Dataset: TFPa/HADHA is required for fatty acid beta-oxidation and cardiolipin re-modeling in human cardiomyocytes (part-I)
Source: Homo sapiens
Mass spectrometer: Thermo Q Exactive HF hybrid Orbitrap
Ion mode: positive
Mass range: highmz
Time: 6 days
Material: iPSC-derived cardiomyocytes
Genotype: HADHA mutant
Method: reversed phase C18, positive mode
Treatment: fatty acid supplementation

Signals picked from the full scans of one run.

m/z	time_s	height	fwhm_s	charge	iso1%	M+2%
1532.1148	280	4.8e5	6	-	-	-
1409.1049	282	6.7e5	3	1	76	38
1484.0664	282	4.0e5	3	1	78	45
1512.0996	282	1.6e6	2	1	96	68
1434.0500	282	7.7e5	2	1	75	40
1470.0857	282	6.1e5	2	1	89	49
1462.0852	283	2.0e6	2	1	88	42
1488.1006	283	1.4e6	2	1	87	44
1593.0970	283	7.8e5	2	1	97	50
1615.0732	283	6.1e5	2	1	90	50
1637.0598	283	4.8e5	2	1	93	53
1412.0698	283	7.6e6	2	1	88	40
1775.1276	283	7.3e5	3	1	52	19
1435.1231	283	6.9e5	1	1	87	40
1543.0802	283	4.2e5	2	1	80	-
1496.1070	283	3.8e5	2	1	87	40
1724.1067	285	2.2e6	5	1	76	-
1723.1027	285	1.2e6	5	-	-	-
1746.0895	285	7.3e5	4	1	92	51
1673.0877	285	2.1e6	2	1	127	84
1696.0742	285	6.9e5	2	1	92	50
1438.0834	286	4.5e5	4	1	87	41
1818.0798	287	5.5e5	3	1	105	57
1641.0875	287	9.4e5	3	1	93	60
1726.1150	287	8.1e5	6	1	47	18
1498.1214	287	5.5e5	2	1	96	51
1774.1213	288	2.0e7	3	1	105	59
1619.1088	288	5.4e6	4	1	98	54
1796.1006	288	3.5e6	3	1	102	62
1791.1466	288	3.3e6	3	1	109	63
1750.1206	288	2.5e6	3	1	102	61
1772.1018	288	4.3e5	3	1	108	-
1767.1479	288	3.9e5	3	1	89	67
1649.0832	289	1.0e6	4	1	95	81
1669.1244	289	1.5e7	3	1	104	57
1800.1264	289	5.0e5	4	1	127	53
1564.1309	290	1.4e8	4	1	97	-
1487.1531	290	2.2e6	4	1	84	48
1691.1050	290	2.0e6	3	1	99	45
1645.1249	290	1.5e6	5	-	-	-
1609.0640	290	1.0e6	4	1	109	79
1574.1450	290	8.9e5	5	1	108	-
1544.0689	290	7.4e5	3	-	-	-
1697.1489	290	6.0e5	4	1	34	-
1566.3202	291	5.4e5	4	-	-	-
1586.1106	292	2.8e6	3	1	103	-
1564.2378	292	1.3e6	2	1	77	-
1564.3119	292	1.1e6	3	-	-	-
1695.1371	292	1.0e6	4	1	99	-
1565.3667	292	9.1e5	4	-	-	-
1437.1309	292	6.4e5	4	1	111	-
1576.1457	292	5.7e5	3	-	-	-
1514.1146	292	6.7e7	5	1	93	-
1590.1450	292	4.2e7	3	1	98	50
1464.0982	292	1.4e7	3	1	87	43
1504.0725	292	7.4e6	3	1	92	-
1530.0852	292	3.8e6	4	1	138	95
1454.0561	292	2.8e6	2	1	97	55
1536.0971	292	2.5e6	3	1	92	-
1562.1122	292	1.7e6	4	1	89	-
1595.0968	292	1.7e6	3	-	-	-
1545.0814	292	1.4e6	3	-	-	-
1612.1277	292	1.2e6	4	1	123	69
1526.0411	292	6.4e5	3	1	100	-
1514.3349	292	6.4e5	4	1	93	-
1496.0736	292	5.8e5	4	1	66	-
1563.6172	292	5.6e5	3	-	-	-
1591.2567	292	5.3e5	2	-	-	-
1589.6240	292	5.1e5	3	-	-	-
1636.0847	292	4.5e5	5	1	74	-
1486.0786	292	4.4e5	3	-	-	-
1444.0148	292	4.1e5	2	1	106	62
1540.1296	293	4.0e7	5	1	96	-
1553.0695	293	9.1e5	3	1	90	-
1552.0563	293	4.7e5	3	-	-	-
1471.0354	293	3.9e5	3	1	103	-
1503.0474	293	6.2e5	3	-	-	-
1579.0847	294	6.4e5	4	1	114	81
1626.0889	294	3.9e5	4	-	-	-
1490.1149	294	4.6e7	3	1	92	44
1616.1611	294	2.2e7	3	1	101	53
1557.1084	294	5.0e6	3	1	71	38
1480.0718	294	3.5e6	4	1	121	74
1571.0985	294	3.2e6	3	1	56	-
1556.1023	294	3.1e6	4	-	-	-
1622.1229	294	1.7e6	3	1	59	-
1512.0956	294	1.1e6	3	1	86	-
1522.0894	294	9.8e5	5	1	64	-
1639.1504	294	6.8e5	3	1	33	-
1537.0707	294	5.8e5	2	-	-	-
1676.1098	294	5.0e5	4	1	66	-
1628.0928	294	4.2e5	2	-	-	-
1668.1091	294	4.0e5	6	-	-	-
1479.1141	294	3.9e5	2	-	-	-
1566.1458	295	1.1e8	3	1	96	50
1548.1070	295	2.7e6	5	1	83	-
1588.1307	295	2.6e6	4	1	98	-
1646.1316	295	2.4e6	3	1	94	45
1529.0649	295	1.4e6	5	-	-	-
1587.0753	295	9.8e5	3	-	-	-
1497.0443	295	6.3e5	3	1	123	-
1516.1319	295	2.2e8	4	1	93	48
1506.0899	295	1.0e7	4	1	127	80
1596.1174	295	5.9e6	4	1	98	51
1516.3609	295	1.3e6	4	1	95	49
1515.9029	295	1.3e6	4	1	105	56
1517.3146	295	9.6e5	5	1	42	-
1552.6335	295	7.9e5	4	1	93	-
1586.0804	295	5.9e5	3	-	-	-
1931.4068	295	5.3e5	4	1	71	-
1525.1698	295	4.9e5	3	1	73	-
1931.9035	295	4.8e5	3	-	-	-
1955.8973	295	4.8e5	4	1	75	49
1516.4272	295	4.8e5	4	1	86	-
1515.8367	295	4.5e5	4	1	98	-
1943.4029	295	4.4e5	5	2	118	-
1901.8779	295	4.1e5	3	-	-	-
1475.1516	296	2.4e6	4	1	79	38
1528.1208	296	7.9e5	6	2	112	-
1642.1788	296	7.3e5	4	1	106	51
1563.6220	296	6.1e5	4	-	-	-
1528.0664	296	5.5e5	6	-	-	-
1905.8879	296	4.4e5	3	1	100	-
1941.8864	296	3.9e5	5	1	126	-
1527.6171	297	1.1e6	4	2	102	-
1538.1125	297	8.3e6	4	1	101	-
1255.7879	297	3.3e6	4	1	66	28
1594.1745	297	3.1e6	7	-	-	-
1538.6170	297	1.4e6	3	1	72	48
1449.0748	297	4.9e5	3	-	-	-
1930.3957	297	3.8e5	2	2	121	-
1614.1522	297	3.8e5	5	1	107	-
1277.7695	298	1.3e6	3	1	72	36
1551.6187	298	7.4e5	3	-	-	-
1564.6234	298	6.1e5	6	1	68	-
1542.1462	298	4.4e7	4	1	93	45
1498.0843	298	3.5e6	4	1	91	-
1564.1293	298	3.4e6	3	1	102	-
1521.0622	298	8.0e5	3	1	78	-
1532.1028	299	1.1e6	4	1	120	67
1578.0472	299	4.3e5	7	1	130	-
1568.1628	299	5.8e7	3	1	98	50
1524.0999	299	1.0e7	3	1	90	45
1619.1875	299	1.8e6	3	1	51	-
1480.0352	299	1.3e6	3	1	107	-
1569.2703	299	6.4e5	3	-	-	-
1568.3933	299	5.6e5	3	1	97	46
1554.1414	299	4.6e5	4	-	-	-
1624.1410	299	4.4e5	4	-	-	-
1577.6354	299	3.8e5	5	1	79	-
1590.1444	300	4.3e6	3	1	101	-
1546.0861	300	2.2e6	10	1	113	-
1504.1314	300	1.5e6	4	1	93	-
1568.6106	300	5.4e5	3	1	79	38
1472.0660	300	5.3e5	3	1	87	-
1590.6459	300	5.2e5	3	1	77	-
1560.1208	300	4.2e5	5	-	-	-
1580.1476	300	4.4e5	2	-	-	-
1506.0486	302	9.4e5	4	1	99	53
1574.1112	303	2.7e6	4	1	73	-
1655.1109	303	2.1e6	3	1	95	55
1677.0947	303	6.1e5	3	1	87	66
1577.0374	303	4.2e5	2	-	-	-
1604.0868	303	4.1e5	7	1	126	-
1532.0726	303	1.2e7	3	1	100	50
1554.0482	303	2.6e6	4	1	104	-
1601.1558	304	4.9e5	5	-	-	-
1550.1369	305	2.5e7	3	1	100	50
1572.0901	305	2.6e6	5	1	117	-
1482.0515	305	1.8e6	4	1	101	48
1560.0942	305	8.8e5	3	1	41	-
1568.1627	305	2.1e7	3	1	99	49
1530.1518	305	2.5e6	3	1	101	-
1514.0618	305	2.1e6	3	1	98	33
1501.1041	305	1.8e6	4	1	41	-
1512.1340	305	1.3e6	2	-	-	-
1513.1169	305	1.3e6	3	-	-	-
1579.1568	305	5.3e5	1	-	-	-
1523.0827	305	4.7e5	4	-	-	-
1506.0752	305	4.2e5	3	-	-	-
1537.0531	305	4.1e5	2	1	55	-
1590.1490	306	8.6e5	3	1	116	-
1533.1139	306	3.7e6	2	1	53	-
1559.1310	306	1.6e6	5	-	-	-
1508.0885	306	6.1e5	3	1	83	30
1580.0799	307	1.1e6	6	1	100	61
1576.1682	307	5.7e6	4	1	99	-
1598.1330	307	1.4e6	4	1	93	53
1562.0730	307	7.5e5	4	1	92	-
1209.7822	307	7.1e5	4	1	65	30
1540.0904	307	6.3e5	4	-	-	-
1606.1117	307	6.2e5	9	-	-	-
1628.1073	308	1.2e6	4	1	97	55
1652.1078	308	4.6e5	4	1	86	55
1235.7978	308	4.3e5	4	1	69	32
1595.1834	308	3.0e6	4	1	48	17
1556.0845	308	2.0e6	3	1	88	-
1584.1714	308	1.9e6	3	1	109	52
1527.1239	308	1.8e6	3	1	48	17
1588.0836	308	7.0e5	4	1	93	63
